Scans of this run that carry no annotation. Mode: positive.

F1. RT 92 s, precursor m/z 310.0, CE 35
strong (>30%): 246.1 268.0 282.0
medium (5-30%): 177.1 202.1 204.1 209.1 244.1 245.4 247.1
weak (<5%): 175.1 208.1 211.2

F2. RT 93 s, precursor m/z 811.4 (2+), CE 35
strong (>30%): 680.6 736.8
medium (5-30%): 666.2 679.9 722.8 737.5 788.5 793.6 1066.5 1164.5 1165.5 1222.4
weak (<5%): 666.9 723.6 727.8 802.0 995.4 1065.5 1166.5 1221.5 1223.5

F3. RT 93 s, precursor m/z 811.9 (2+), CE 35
strong (>30%): 680.4 681.0 736.7 737.4 789.0
medium (5-30%): 666.3 667.0 723.3 728.1 794.1 1066.5 1067.5 1164.5 1165.6 1166.6 1222.7 1223.7
weak (<5%): 729.1 795.0 1065.5 1167.6

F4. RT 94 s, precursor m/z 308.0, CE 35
strong (>30%): 244.1 265.9 280.0
medium (5-30%): 175.1 202.0 208.1 209.2 245.1
weak (<5%): 180.2 238.0

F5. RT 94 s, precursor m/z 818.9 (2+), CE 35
strong (>30%): 680.0 736.2 737.0 777.8 786.3 787.0 801.1 1164.5 1165.5
medium (5-30%): 472.3 571.3 642.1 666.0 680.9 688.0 722.5 727.6 730.6 744.5 778.4 795.7 802.0 808.4 809.5 994.5 995.6 1065.5 1066.5 1136.5 1166.6 1221.5 1222.6 1358.5 1359.6
weak (<5%): 415.4 509.2

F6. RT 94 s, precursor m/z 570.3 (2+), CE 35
strong (>30%): 541.5
medium (5-30%): 483.0 561.3 562.0
weak (<5%): 491.8 505.8 539.4 540.0 548.5

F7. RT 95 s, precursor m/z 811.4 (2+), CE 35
strong (>30%): 680.2 736.9
medium (5-30%): 666.4 681.0 722.9 788.4 793.6 1164.4 1165.5
weak (<5%): 671.8 728.1 737.9 1065.5 1066.6 1166.5 1222.7

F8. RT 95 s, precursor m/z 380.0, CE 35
strong (>30%): 311.9

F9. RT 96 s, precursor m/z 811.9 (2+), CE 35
strong (>30%): 680.8 736.6 737.3
medium (5-30%): 666.2 666.9 680.2 681.4 723.5 728.4 738.1 789.0 794.4 1066.6 1067.5 1165.5 1166.6 1222.8 1223.6
weak (<5%): 722.6 729.2 793.7 995.5 1164.4 1224.5

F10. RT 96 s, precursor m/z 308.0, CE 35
strong (>30%): 244.0 265.9 280.0
medium (5-30%): 175.1 202.1 208.1 209.1 245.1

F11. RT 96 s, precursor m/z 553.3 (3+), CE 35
strong (>30%): 632.0 690.5 733.0
medium (5-30%): 425.8 446.0 451.5 457.2 466.5 468.1 473.7 477.0 498.3 510.8 528.4 531.9 533.5 538.4 541.9 575.4 602.1 621.8 630.8 632.8 639.1 668.1 668.8 676.3 678.5 681.5 682.3 691.5 701.6 702.3 746.7 747.7 757.1

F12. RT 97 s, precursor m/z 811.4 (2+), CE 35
strong (>30%): 680.2 736.8 737.5
medium (5-30%): 666.2 666.9 680.8 722.7 723.5 727.9 788.5 793.6 1066.5 1164.5 1165.5 1166.6 1222.4
weak (<5%): 671.3 794.3 994.4 1065.6 1067.4 1221.5 1223.5

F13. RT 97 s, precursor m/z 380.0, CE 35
strong (>30%): 311.9

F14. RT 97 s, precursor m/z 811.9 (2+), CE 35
strong (>30%): 680.9 736.8 737.5
medium (5-30%): 666.0 666.7 680.2 722.7 723.5 728.6 789.0 794.1 1066.5 1067.6 1164.7 1165.6 1166.5 1222.5 1223.6
weak (<5%): 794.9 802.2 995.4 996.4 1065.6 1167.6

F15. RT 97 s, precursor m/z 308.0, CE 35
strong (>30%): 244.0 265.9 280.0
medium (5-30%): 175.0 202.0 208.1 209.2 245.0
weak (<5%): 180.1 223.1

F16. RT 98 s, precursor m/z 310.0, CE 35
strong (>30%): 244.1 246.0 268.0 282.1
medium (5-30%): 177.1 202.0 204.0 209.1 247.1
weak (<5%): 175.2 208.1 211.1 225.1

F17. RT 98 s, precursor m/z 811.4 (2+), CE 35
strong (>30%): 680.2 736.7 737.5
medium (5-30%): 666.3 681.0 723.0 728.0 788.4 793.7 802.1 1066.5 1164.5 1165.5 1166.5 1222.6
weak (<5%): 308.2 671.5 789.3 995.4 1065.4 1221.7

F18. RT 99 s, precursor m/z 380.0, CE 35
strong (>30%): 312.0

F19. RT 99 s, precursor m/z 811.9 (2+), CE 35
strong (>30%): 737.1
medium (5-30%): 666.2 667.0 680.2 680.8 681.4 723.2 737.9 788.9 794.0 1164.7 1165.6 1166.5 1223.5
weak (<5%): 728.6 802.6 1065.5 1066.6 1067.5 1167.6

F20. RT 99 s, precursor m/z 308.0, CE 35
strong (>30%): 244.1 266.0 280.0
medium (5-30%): 175.0 202.0 208.1 209.2 245.1
weak (<5%): 223.0 238.0

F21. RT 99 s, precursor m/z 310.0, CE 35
strong (>30%): 246.1 267.9 282.0
medium (5-30%): 202.0 204.1 209.2 244.1 245.1 247.1
weak (<5%): 177.1 208.2

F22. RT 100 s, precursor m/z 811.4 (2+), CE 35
strong (>30%): 680.2 736.7
medium (5-30%): 666.4 681.0 722.7 723.4 727.7 737.5 788.5 793.4 794.1 1066.5 1164.6 1165.6 1166.6 1222.5
weak (<5%): 308.2 665.7 995.4 1065.5

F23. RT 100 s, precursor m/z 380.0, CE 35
strong (>30%): 312.0
medium (5-30%): 311.3
weak (<5%): 310.1

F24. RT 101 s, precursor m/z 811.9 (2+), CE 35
strong (>30%): 680.7 736.8 737.5 788.8
medium (5-30%): 666.1 666.9 679.7 681.4 723.3 738.4 789.6 794.2 802.4 995.5 1066.5 1067.5 1164.4 1165.5 1166.5 1222.6 1223.7
weak (<5%): 309.3 722.7 724.0 728.0 728.7 794.9 1065.4 1167.5 1224.6

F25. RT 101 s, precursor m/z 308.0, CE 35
strong (>30%): 244.1 266.0 280.0
medium (5-30%): 175.1 202.1 208.1 209.1 245.2
weak (<5%): 180.1 238.0

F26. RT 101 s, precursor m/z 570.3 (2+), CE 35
strong (>30%): 541.5
medium (5-30%): 506.0 561.5
weak (<5%): 408.4 482.8 491.7 539.3

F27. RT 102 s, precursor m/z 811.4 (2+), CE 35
strong (>30%): 680.1 736.6
medium (5-30%): 666.1 680.9 722.3 723.0 737.5 788.1 793.3 1065.4 1164.5 1165.5 1221.5
weak (<5%): 727.7 794.0 994.5 1066.5 1166.5 1222.5

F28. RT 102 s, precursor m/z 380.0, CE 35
strong (>30%): 311.9

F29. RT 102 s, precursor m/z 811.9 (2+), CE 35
strong (>30%): 680.9 736.7 737.5
medium (5-30%): 666.2 666.9 680.2 723.2 788.9 794.1 1067.4 1165.7 1166.6
weak (<5%): 724.1 728.6 1065.5 1066.5 1164.5 1222.6 1223.6

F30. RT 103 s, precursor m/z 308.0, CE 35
strong (>30%): 244.0 266.0 280.0
medium (5-30%): 175.1 180.0 202.1 208.1 209.2 245.1

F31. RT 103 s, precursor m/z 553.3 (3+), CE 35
strong (>30%): 541.9 575.5 632.5 676.4 690.5
medium (5-30%): 421.0 425.7 426.3 451.4 456.9 460.7 468.0 473.6 481.1 504.4 519.8 527.7 529.5 532.2 533.7 538.5 583.3 621.9 622.7 623.6 630.6 631.8 668.3 669.2 677.4 681.6 682.4 691.4 701.6 733.1 747.0

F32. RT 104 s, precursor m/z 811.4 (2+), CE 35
strong (>30%): 680.2 736.9
medium (5-30%): 666.3 681.1 722.9 788.4 794.2 1066.5 1164.6 1165.5 1166.6 1222.6
weak (<5%): 728.0 737.9 793.2 995.5 1065.6 1221.6

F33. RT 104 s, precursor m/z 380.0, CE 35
strong (>30%): 311.9

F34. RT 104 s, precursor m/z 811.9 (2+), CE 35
strong (>30%): 680.9 736.7 737.5
medium (5-30%): 666.2 666.9 680.2 723.3 728.5 788.9 794.0 1066.4 1067.5 1164.5 1165.6 1166.5 1222.4 1223.5
weak (<5%): 722.7 802.5

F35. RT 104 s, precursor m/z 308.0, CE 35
strong (>30%): 244.1 266.1 280.0
medium (5-30%): 175.1 202.1 208.2 209.2 245.1
weak (<5%): 180.2

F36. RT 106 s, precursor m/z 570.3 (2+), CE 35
strong (>30%): 541.5
medium (5-30%): 483.0 492.0 506.0 539.6 561.5

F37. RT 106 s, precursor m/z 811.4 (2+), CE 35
strong (>30%): 680.2 736.7
medium (5-30%): 666.2 680.9 723.1 737.4 788.5 793.5 1065.5 1066.4 1164.5 1165.5 1166.7 1222.6
weak (<5%): 727.7 728.4 794.2 995.5 1221.9

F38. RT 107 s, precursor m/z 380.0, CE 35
strong (>30%): 311.9

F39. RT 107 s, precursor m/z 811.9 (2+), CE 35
strong (>30%): 680.8 737.1
medium (5-30%): 666.2 666.9 680.1 681.5 722.6 723.4 737.9 788.8 793.9 1067.4 1164.6 1165.6 1166.6 1222.6 1223.6
weak (<5%): 728.2 789.5 802.4 995.5 1066.4 1167.7

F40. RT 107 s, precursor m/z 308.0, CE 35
strong (>30%): 244.1 266.0 280.0
medium (5-30%): 175.0 202.0 208.1 209.2 245.1
weak (<5%): 238.0
